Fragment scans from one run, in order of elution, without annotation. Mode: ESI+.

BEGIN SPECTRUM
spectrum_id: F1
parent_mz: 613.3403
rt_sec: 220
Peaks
'303.0526': 16, '613.3399': 999
END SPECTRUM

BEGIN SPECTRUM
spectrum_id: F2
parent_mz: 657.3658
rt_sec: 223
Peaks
'656.3423': 12, '657.3670': 999
END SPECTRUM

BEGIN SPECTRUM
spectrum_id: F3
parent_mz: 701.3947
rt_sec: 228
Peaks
'701.3922': 999
END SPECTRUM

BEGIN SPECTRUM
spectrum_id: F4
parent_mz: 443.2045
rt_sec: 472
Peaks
'142.9386': 316, '363.2473': 54, '443.2049': 999
END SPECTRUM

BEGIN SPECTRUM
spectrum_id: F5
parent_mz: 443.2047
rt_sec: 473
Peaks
'142.9396': 149, '363.2475': 50, '443.2040': 999
END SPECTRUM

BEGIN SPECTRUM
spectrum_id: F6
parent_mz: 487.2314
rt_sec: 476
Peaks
'142.9391': 144, '367.2852': 71, '401.1615': 81, '407.2747': 47, '419.1735': 126, '437.1864': 79, '485.2952': 56, '487.2296': 999
END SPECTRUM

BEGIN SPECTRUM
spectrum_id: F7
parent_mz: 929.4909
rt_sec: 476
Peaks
'385.2925': 999, '386.2950': 307, '387.2967': 60, '465.2429': 23, '487.2289': 285, '488.2344': 86, '489.2305': 35
END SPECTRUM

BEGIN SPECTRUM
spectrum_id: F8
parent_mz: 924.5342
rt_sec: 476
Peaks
'363.3116': 30, '385.2924': 999, '386.2943': 253, '387.2971': 30, '465.2476': 217, '466.2545': 33, '481.2139': 49, '482.2112': 16
'487.2309': 27, '922.0098': 148, '923.0099': 49
END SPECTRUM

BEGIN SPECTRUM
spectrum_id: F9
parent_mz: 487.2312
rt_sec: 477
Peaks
'124.9904': 42, '133.0884': 42, '142.9396': 67, '177.1118': 44, '365.1424': 47, '367.2832': 72, '401.1681': 44, '407.2744': 49
'419.1796': 129, '437.1868': 59, '487.2308': 999
END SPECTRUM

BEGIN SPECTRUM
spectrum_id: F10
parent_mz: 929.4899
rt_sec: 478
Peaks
'385.2929': 999, '386.2962': 259, '387.2983': 50, '465.2456': 23, '487.2296': 210, '488.2300': 90, '489.2305': 26
END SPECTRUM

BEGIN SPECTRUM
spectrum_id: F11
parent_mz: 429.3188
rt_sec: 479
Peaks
'309.2803': 266, '310.2838': 55, '429.3186': 999
END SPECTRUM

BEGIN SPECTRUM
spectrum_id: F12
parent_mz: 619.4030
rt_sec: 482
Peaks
'463.2714': 43, '619.4025': 999
END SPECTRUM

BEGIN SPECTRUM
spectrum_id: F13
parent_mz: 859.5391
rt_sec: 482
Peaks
'353.3533': 80, '354.3613': 39, '358.3661': 54, '531.2543': 59, '532.2670': 37, '859.5365': 999
END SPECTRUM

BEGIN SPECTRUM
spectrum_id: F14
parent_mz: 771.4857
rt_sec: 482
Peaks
'771.4850': 999
END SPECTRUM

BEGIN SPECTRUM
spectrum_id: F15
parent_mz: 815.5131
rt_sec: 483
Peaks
'247.2029': 16, '815.5133': 999
END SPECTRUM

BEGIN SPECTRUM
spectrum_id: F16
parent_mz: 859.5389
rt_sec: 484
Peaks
'133.0843': 17, '248.2121': 16, '292.2356': 19, '353.3481': 26, '531.2615': 26, '855.5698': 17, '859.5377': 999
END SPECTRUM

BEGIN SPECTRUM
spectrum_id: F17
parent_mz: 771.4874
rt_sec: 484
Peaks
'771.4867': 999
END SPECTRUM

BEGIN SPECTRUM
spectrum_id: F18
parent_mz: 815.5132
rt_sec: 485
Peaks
'133.0886': 9, '247.2077': 10, '291.2366': 7, '811.5571': 9, '812.5516': 10, '815.5114': 999
END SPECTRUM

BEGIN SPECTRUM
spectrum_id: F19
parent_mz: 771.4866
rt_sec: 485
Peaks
'133.0841': 10, '771.4858': 999
END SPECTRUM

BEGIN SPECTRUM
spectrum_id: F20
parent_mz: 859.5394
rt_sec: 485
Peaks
'133.0856': 19, '291.2333': 18, '531.2546': 24, '532.2574': 20, '859.5386': 999
END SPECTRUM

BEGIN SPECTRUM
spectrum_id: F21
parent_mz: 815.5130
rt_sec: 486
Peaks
'133.0849': 7, '292.2328': 11, '729.3974': 7, '815.5128': 999
END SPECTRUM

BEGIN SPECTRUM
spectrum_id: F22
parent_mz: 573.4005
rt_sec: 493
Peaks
'121.0654': 143, '125.0973': 65, '133.0865': 186, '135.0823': 67, '147.0793': 120, '149.0973': 69, '163.1111': 69, '165.0910': 136
'215.1285': 696, '216.1319': 75, '247.2066': 350, '283.2630': 999, '284.2665': 160, '291.2313': 218
END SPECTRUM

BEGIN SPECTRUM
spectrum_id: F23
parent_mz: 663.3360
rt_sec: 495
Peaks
'133.0850': 22, '177.1127': 12, '247.2057': 12, '543.3846': 33, '544.3856': 15, '561.3951': 11, '663.3352': 999
END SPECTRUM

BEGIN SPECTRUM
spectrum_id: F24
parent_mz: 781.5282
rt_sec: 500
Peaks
'133.0876': 8, '184.0696': 7, '430.3885': 9, '431.3921': 6, '781.5261': 999
END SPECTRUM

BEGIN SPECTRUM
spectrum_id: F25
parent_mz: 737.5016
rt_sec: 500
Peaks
'177.1115': 8, '737.5009': 999
END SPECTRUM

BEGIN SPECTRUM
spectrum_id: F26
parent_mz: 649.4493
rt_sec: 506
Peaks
'133.0864': 93, '261.2230': 40, '305.2443': 40, '649.4499': 999
END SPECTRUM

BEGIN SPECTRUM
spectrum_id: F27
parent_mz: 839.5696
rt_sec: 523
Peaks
'133.0863': 23, '839.5699': 999
END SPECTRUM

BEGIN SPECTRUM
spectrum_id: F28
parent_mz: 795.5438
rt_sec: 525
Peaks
'133.0850': 15, '177.1144': 16, '283.2623': 13, '795.5424': 999
END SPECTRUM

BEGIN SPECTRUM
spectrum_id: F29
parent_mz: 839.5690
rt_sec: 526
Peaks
'839.5686': 999
END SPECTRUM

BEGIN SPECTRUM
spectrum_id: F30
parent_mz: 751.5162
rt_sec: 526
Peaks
'751.3885': 11, '751.5149': 999
END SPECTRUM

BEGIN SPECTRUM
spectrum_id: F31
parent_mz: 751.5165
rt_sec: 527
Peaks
'133.0851': 8, '751.5164': 999
END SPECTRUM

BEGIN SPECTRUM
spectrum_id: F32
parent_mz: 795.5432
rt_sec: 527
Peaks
'283.2590': 16, '795.5422': 999
END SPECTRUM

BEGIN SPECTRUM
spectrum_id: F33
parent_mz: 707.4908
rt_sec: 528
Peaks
'383.1870': 9, '707.4902': 999
END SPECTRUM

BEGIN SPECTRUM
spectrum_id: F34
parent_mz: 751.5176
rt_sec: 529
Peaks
'751.5166': 999
END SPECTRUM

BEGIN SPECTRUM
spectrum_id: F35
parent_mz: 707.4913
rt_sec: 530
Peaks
'133.0850': 10, '707.4901': 999
END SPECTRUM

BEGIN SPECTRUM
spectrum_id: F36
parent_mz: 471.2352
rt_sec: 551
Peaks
'142.9377': 206, '391.2817': 51, '471.2347': 999
END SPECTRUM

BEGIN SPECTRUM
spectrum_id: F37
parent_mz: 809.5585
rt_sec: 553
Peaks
'471.2445': 20, '809.5583': 999
END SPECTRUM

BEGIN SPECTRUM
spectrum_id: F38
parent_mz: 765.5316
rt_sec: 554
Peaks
'177.1138': 15, '765.5317': 999
END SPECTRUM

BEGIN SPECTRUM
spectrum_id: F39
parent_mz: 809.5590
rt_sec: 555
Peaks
'515.2674': 35, '809.5573': 999
END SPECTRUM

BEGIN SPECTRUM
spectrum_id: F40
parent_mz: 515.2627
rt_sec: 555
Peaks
'142.9392': 61, '395.3133': 58, '435.3092': 29, '515.2623': 999
END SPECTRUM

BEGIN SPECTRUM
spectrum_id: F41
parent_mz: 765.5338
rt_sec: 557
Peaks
'765.5326': 999
END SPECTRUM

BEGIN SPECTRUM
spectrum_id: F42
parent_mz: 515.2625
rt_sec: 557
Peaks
'133.0878': 95, '142.9403': 88, '239.1495': 76, '395.3170': 52, '515.2621': 999
END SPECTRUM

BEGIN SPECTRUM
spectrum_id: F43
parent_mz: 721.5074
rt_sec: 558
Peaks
'177.1104': 6, '721.5054': 999
END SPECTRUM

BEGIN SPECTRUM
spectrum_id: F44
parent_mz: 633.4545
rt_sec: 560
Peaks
'457.3431': 8, '633.4534': 999
END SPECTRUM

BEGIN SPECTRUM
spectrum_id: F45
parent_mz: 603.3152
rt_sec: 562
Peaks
'483.3651': 68, '484.3654': 24, '523.3590': 27, '603.3150': 999
END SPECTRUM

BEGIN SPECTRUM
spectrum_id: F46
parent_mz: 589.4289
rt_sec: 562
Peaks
'411.3606': 8, '589.4290': 999
END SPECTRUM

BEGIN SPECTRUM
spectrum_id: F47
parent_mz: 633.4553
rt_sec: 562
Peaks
'633.4554': 999
END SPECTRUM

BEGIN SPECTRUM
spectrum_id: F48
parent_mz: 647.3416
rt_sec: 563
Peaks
'144.0763': 20, '188.1051': 27, '527.3930': 47, '528.3930': 26, '645.4623': 18, '647.3413': 999
END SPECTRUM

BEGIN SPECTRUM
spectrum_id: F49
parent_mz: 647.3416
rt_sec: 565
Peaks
'133.0860': 39, '144.0776': 17, '177.1123': 19, '527.3894': 54, '528.3869': 20, '567.3831': 21, '647.3401': 999
END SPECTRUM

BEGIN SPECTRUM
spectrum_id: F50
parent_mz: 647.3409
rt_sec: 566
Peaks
'527.3914': 62, '528.3918': 22, '647.3406': 999
END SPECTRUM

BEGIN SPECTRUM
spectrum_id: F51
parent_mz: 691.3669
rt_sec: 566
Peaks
'367.1896': 44, '571.4169': 26, '691.3666': 999
END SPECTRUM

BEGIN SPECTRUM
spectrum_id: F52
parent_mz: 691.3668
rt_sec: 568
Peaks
'571.4150': 33, '572.4252': 36, '691.3668': 999
END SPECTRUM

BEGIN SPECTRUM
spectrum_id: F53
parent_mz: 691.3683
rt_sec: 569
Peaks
'311.2903': 14, '571.4169': 37, '591.4252': 14, '691.3678': 999
END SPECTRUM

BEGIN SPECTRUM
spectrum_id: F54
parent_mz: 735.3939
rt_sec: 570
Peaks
'379.2807': 30, '615.4333': 30, '633.4567': 25, '635.4602': 28, '735.3922': 999
END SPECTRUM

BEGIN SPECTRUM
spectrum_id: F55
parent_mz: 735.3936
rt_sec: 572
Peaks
'184.0729': 23, '379.2791': 57, '615.4406': 27, '735.3915': 999
END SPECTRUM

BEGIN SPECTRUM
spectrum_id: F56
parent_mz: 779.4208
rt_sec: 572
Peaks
'133.0853': 41, '369.2946': 52, '678.4743': 47, '779.4193': 999
END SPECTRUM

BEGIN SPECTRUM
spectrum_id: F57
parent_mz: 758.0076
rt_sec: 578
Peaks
'117.0910': 113, '133.0859': 486, '144.0756': 203, '166.0904': 159, '175.0966': 112, '177.1107': 364, '184.0735': 999, '221.1357': 125
'333.1863': 182
END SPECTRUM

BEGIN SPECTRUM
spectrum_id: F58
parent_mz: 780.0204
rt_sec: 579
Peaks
'133.0872': 819, '144.0762': 819, '177.1131': 999, '184.0723': 851, '221.1366': 877, '457.3188': 560
END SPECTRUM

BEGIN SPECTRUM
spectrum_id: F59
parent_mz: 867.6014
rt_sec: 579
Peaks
'133.0852': 36, '867.6012': 999
END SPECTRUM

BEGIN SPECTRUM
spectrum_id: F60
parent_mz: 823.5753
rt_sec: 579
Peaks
'823.4610': 21, '823.5759': 999
END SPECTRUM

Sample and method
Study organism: Homo sapiens
MS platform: maXis
Material: child mattress dust
Health: no asthma
Dataset: Mattress Dust
MassIVE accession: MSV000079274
